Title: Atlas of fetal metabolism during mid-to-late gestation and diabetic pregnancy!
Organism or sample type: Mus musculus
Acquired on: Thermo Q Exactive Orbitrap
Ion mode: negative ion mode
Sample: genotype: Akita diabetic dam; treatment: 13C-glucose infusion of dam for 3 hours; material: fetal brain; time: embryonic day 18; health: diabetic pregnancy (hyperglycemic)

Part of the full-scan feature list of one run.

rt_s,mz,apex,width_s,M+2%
392,182.9790,2.4e4,22,-
392,204.7895,2.4e4,13,-
392,284.1231,2.0e4,19,-
392,274.0493,1.7e4,13,-
395,164.8340,1.7e5,16,-
395,92.9261,1.3e5,19,-
395,94.9231,1.1e5,19,-
395,357.0646,7.5e4,41,-
395,132.8658,6.1e4,47,-
395,239.1129,4.4e4,16,-
395,282.1172,4.1e4,25,-
395,190.0489,3.9e4,19,-
395,283.0277,3.4e4,28,-
395,312.9059,2.9e4,13,-
395,218.9389,2.8e4,16,-
395,222.0446,2.8e4,19,-
395,268.9283,2.7e4,13,-
395,248.9763,2.7e4,13,-
395,159.5404,2.6e4,13,-
395,188.0656,2.5e4,16,-
395,74.9601,2.5e4,13,-
395,342.0715,2.4e4,16,-
395,191.0651,2.2e4,16,-
395,138.8732,2.0e4,13,-
395,253.0908,1.5e4,13,-
398,304.0136,6.2e4,19,-
398,196.0629,5.3e4,22,-
398,226.9851,4.7e4,25,-
398,174.9759,2.7e4,13,-
401,262.9939,1.6e5,19,-
401,260.9959,1.4e5,16,-
401,286.1219,1.3e5,19,-
401,250.0912,7.9e4,19,-
401,226.9588,7.7e4,19,-
401,572.0755,7.4e4,19,-
401,325.0920,6.6e4,22,-
401,253.1013,5.2e4,19,-
401,306.0104,4.9e4,19,-
401,132.0645,4.5e4,19,-
401,134.8630,3.8e4,32,-
401,327.0839,3.7e4,25,-
401,251.0946,3.7e4,13,-
401,375.1376,3.5e4,16,-
401,358.1227,3.0e4,22,-
401,291.0636,2.9e4,13,-
404,210.9295,1.6e5,25,-
404,371.1337,1.5e5,16,-
404,326.0621,1.4e5,16,-
404,348.0844,1.3e5,19,-
404,184.0797,1.2e5,25,-
404,244.0209,1.1e5,25,-
404,344.0724,1.1e5,16,-
404,377.1536,1.0e5,16,-
404,222.0631,9.7e4,19,-
404,305.0426,9.0e4,47,-
404,222.0536,9.0e4,16,-
404,281.1050,8.8e4,19,-
404,381.0816,7.9e4,22,-
404,221.0594,7.2e4,19,-
404,366.0544,7.2e4,13,-
404,369.1177,7.1e4,19,-
404,285.0433,6.6e4,19,-
404,131.0441,6.0e4,22,-
404,282.1083,5.9e4,19,-
404,186.0863,5.5e4,25,-
404,256.1114,5.2e4,19,-
404,286.9098,5.1e4,22,-
404,283.1116,4.9e4,16,-
404,269.0138,4.9e4,19,-
404,418.1090,4.8e4,16,-
404,267.0161,4.8e4,13,-
404,363.0197,4.4e4,22,-
404,374.1434,4.0e4,13,-
404,190.9895,4.0e4,57,-
404,346.0690,3.7e4,13,-
404,209.9319,3.5e4,19,-
404,355.1026,3.5e4,25,-
404,224.0604,3.2e4,13,-
404,185.0834,3.2e4,13,-
404,229.0303,3.0e4,22,-
404,252.0978,3.0e4,13,-
404,293.9949,2.8e4,37,-
404,160.0593,2.8e4,57,-
404,290.9886,2.7e4,25,-
404,228.9553,2.6e4,22,-
404,317.1064,2.5e4,16,-
408,161.0070,2.2e5,35,-
408,259.0891,2.1e5,13,-
408,87.0068,2.0e5,46,-
408,185.0103,1.9e5,22,-
408,247.0385,1.8e5,19,-
408,311.1064,1.6e5,19,-
408,381.0281,1.3e5,32,-
408,391.1330,1.3e5,19,-
408,178.0044,1.2e5,13,-
408,195.0084,1.2e5,16,-
408,144.0042,1.1e5,25,-
408,118.0445,1.1e5,19,-
408,247.0484,1.1e5,19,-
408,118.0534,9.7e4,19,-
408,249.0548,8.0e4,19,-
408,245.0050,8.0e4,35,-
408,182.9706,7.4e4,161,-
408,158.0413,7.3e4,16,-
408,227.0293,7.2e4,35,-
408,214.9937,6.0e4,16,-
408,373.0961,5.9e4,16,-
408,368.1217,5.8e4,19,-
408,134.0438,5.2e4,22,-
408,319.0012,5.2e4,22,-
408,295.0516,5.1e4,22,-
408,250.0582,5.0e4,13,-
408,250.0484,4.6e4,16,-
408,500.1217,4.4e4,16,-
408,344.1071,4.4e4,16,-
408,228.0621,4.0e4,16,-
408,321.0460,4.0e4,19,-
408,171.0754,3.9e4,25,-
408,246.0180,3.7e4,22,-
408,314.1336,3.6e4,13,-
408,129.0017,2.6e4,53,-
408,184.9869,2.6e4,35,-
408,139.0050,2.3e4,19,-
411,115.0016,2.2e5,25,-
411,401.0540,1.9e5,25,-
411,201.0690,1.7e5,19,-
411,195.0774,1.7e5,19,-
411,181.9639,1.6e5,9,-
411,276.0928,1.6e5,13,-
411,391.1066,1.6e5,16,-
411,74.0229,1.4e5,19,-
411,306.1478,1.4e5,16,-
411,300.1180,1.4e5,22,-
411,72.0073,1.3e5,19,-
411,256.0476,1.3e5,28,-
411,322.0924,1.2e5,19,-
411,195.0582,1.2e5,22,-
411,384.1166,1.1e5,13,-
411,377.1276,1.1e5,13,-
411,195.0563,1.0e5,16,-
411,288.1180,1.0e5,22,-
411,114.0288,8.4e4,19,-
411,292.0140,8.1e4,13,-
411,210.0315,8.0e4,31,-
411,405.1226,7.7e4,16,-
411,328.1221,7.5e4,13,-
411,96.9755,7.3e4,314,-
411,209.0645,7.1e4,19,-
411,376.9991,7.1e4,13,-
411,274.1753,7.0e4,16,-
411,429.1372,6.9e4,16,-
411,320.9988,6.1e4,16,-
411,405.0853,6.0e4,16,-
411,195.0608,5.7e4,13,-
411,395.0096,5.6e4,13,-
411,388.1224,5.6e4,16,-
411,88.0021,4.9e4,84,-
411,278.0615,4.8e4,13,-
411,119.0461,4.0e4,16,-
411,398.0956,3.5e4,16,-
411,247.0021,3.2e4,25,-
411,174.0063,2.9e4,13,-
411,401.0907,2.9e4,13,-
411,187.0703,2.5e4,25,-
414,433.1098,2.2e5,16,-
414,431.1008,1.7e5,19,-
414,198.0590,1.6e5,19,-
414,299.0224,1.6e5,19,-
414,298.1121,1.6e5,22,-
414,399.0918,1.5e5,19,-
414,118.0346,1.3e5,22,-
414,309.0918,1.1e5,16,-
414,297.9703,1.0e5,12,-
414,449.1114,9.3e4,19,-
414,264.1068,7.6e4,13,-
414,177.0384,7.3e4,19,-
414,381.0695,5.6e4,22,-
414,375.1117,5.3e4,19,-
414,199.0623,4.9e4,16,-
414,302.0707,4.7e4,12,-
414,413.1077,3.8e4,13,-
414,382.0597,2.7e4,22,-
417,521.0293,1.6e5,9,-
417,443.1178,1.5e5,16,-
417,334.0788,1.4e5,18,-
417,195.0182,1.1e5,22,-
417,383.0972,1.0e5,19,-
417,646.0431,8.3e4,15,-
417,304.1322,6.7e4,16,-
417,312.1039,5.8e4,12,-
417,299.1154,5.7e4,16,-
417,366.1181,4.4e4,13,-
420,314.0164,1.4e5,24,-
420,231.0966,9.4e4,33,-
420,369.0645,5.5e4,49,-
420,221.0646,4.1e4,16,-
420,130.0126,4.1e4,79,-
420,395.0605,3.3e4,12,-
423,999.1025,1.7e5,15,-
423,320.0629,1.5e5,18,-
